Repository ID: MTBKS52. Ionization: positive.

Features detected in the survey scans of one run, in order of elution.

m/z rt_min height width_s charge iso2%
581.113 4.61 8.1e1 4 - -
128.954 4.61 4.3e1 18 - -
111.022 4.61 3.3e1 14 - -
363.124 4.62 4.3e1 3 - -
356.213 4.62 2.8e1 3 - -
612.114 4.62 2.5e1 5 - -
582.104 4.62 1.7e1 5 - -
370.225 4.63 7.0e1 3 - -
611.122 4.63 5.4e1 4 - -
233.075 4.63 5.1e1 2 - -
767.074 4.63 2.3e1 3 - -
358.122 4.65 8.5e1 3 - -
324.120 4.65 5.5e1 4 - -
137.062 4.65 5.1e1 3 - -
359.128 4.65 3.8e1 5 - -
539.185 4.66 5.1e1 3 - -
625.129 4.67 8.0e1 8 - -
596.121 4.68 6.0e1 6 - -
540.206 4.69 4.9e1 3 - -
667.132 4.69 2.8e1 3 - -
683.092 4.69 2.1e1 3 - -
128.957 4.73 4.9e1 3 - -
832.158 4.74 3.4e1 3 - -
111.024 4.74 3.7e1 5 - -
735.844 4.74 1.8e1 4 - -
698.670 4.75 1.7e1 4 - -
699.020 4.75 1.7e1 5 3 -
113.968 4.76 4.7e1 10 - -
578.109 4.76 3.6e1 7 - -
141.959 4.76 2.9e1 4 - -
625.139 4.77 5.6e1 4 - -
801.167 4.78 9.0e1 4 1 -
623.177 4.78 2.8e1 4 - -
579.132 4.78 2.0e1 5 - -
130.011 4.79 1.7e1 9 - -
787.142 4.80 3.5e1 2 - -
574.252 4.80 1.7e1 4 - -
158.004 4.81 3.8e1 8 - -
758.286 4.82 7.2e1 3 - -
758.649 4.82 5.5e1 4 - -
374.985 4.83 6.1e1 3 - -
624.232 4.83 4.1e1 4 - -
207.065 4.83 3.3e1 3 - -
158.001 4.83 2.8e1 10 - -
854.068 4.84 7.0e1 3 - -
165.054 4.84 4.5e1 3 - -
801.832 4.84 4.1e1 3 - -
839.112 4.84 3.7e1 2 - -
857.062 4.84 3.3e1 3 - -
761.303 4.84 2.6e1 2 - -
1601.278 4.85 9.0e1 2 - -
1624.197 4.85 4.8e1 3 - -
1654.192 4.85 4.1e1 2 - -
177.052 4.85 9.0e1 5 - -
800.118 4.85 5.2e1 4 - -
195.065 4.85 2.7e1 3 - -
479.069 4.85 1.9e1 5 - -
763.126 4.86 3.7e1 5 - -
813.113 4.86 3.5e1 6 - -
1594.170 4.87 6.7e1 4 - -
812.599 4.87 2.7e1 3 - -
740.597 4.87 1.9e1 3 - -
1595.196 4.88 7.3e1 3 - -
649.031 4.88 4.7e1 4 - -
797.606 4.88 3.9e1 5 2 -
413.037 4.88 3.1e1 4 - -
1597.185 4.88 3.0e1 2 - -
769.120 4.88 2.4e1 4 - -
729.286 4.88 1.8e1 3 - -
826.076 4.89 6.2e1 3 - -
770.134 4.89 5.8e1 4 - -
785.137 4.89 5.2e1 5 - -
875.142 4.89 1.9e1 3 - -
824.557 4.89 1.6e1 3 - -
413.550 4.89 1.6e1 5 - -
658.146 4.90 2.5e1 2 - -
875.342 4.90 1.6e1 3 - -
657.152 4.91 9.1e1 3 - -
510.090 4.91 4.9e1 3 - -
141.960 4.91 2.8e1 8 - -
579.103 4.91 2.1e1 4 - -
111.988 4.91 1.6e1 8 - -
569.150 4.92 2.3e1 3 - -
852.197 4.93 1.9e1 3 - -
567.131 4.96 9.0e1 3 - -
579.126 4.96 7.3e1 3 1 -
128.954 4.96 4.5e1 14 - -
331.139 4.96 3.1e1 3 - -
355.097 4.97 6.9e1 4 1 -
111.984 4.97 1.8e1 5 - -
112.021 4.97 1.7e1 7 - -
182.186 4.98 7.9e1 4 - -
673.150 4.98 3.2e1 5 - -
177.054 4.98 2.4e1 6 - -
113.968 4.99 5.5e1 18 - -
130.009 4.99 1.6e1 9 - -
110.022 5.00 1.7e1 12 - -
534.176 5.01 6.8e1 5 - -
624.231 5.01 3.4e1 6 - -
610.207 5.01 2.2e1 3 - -
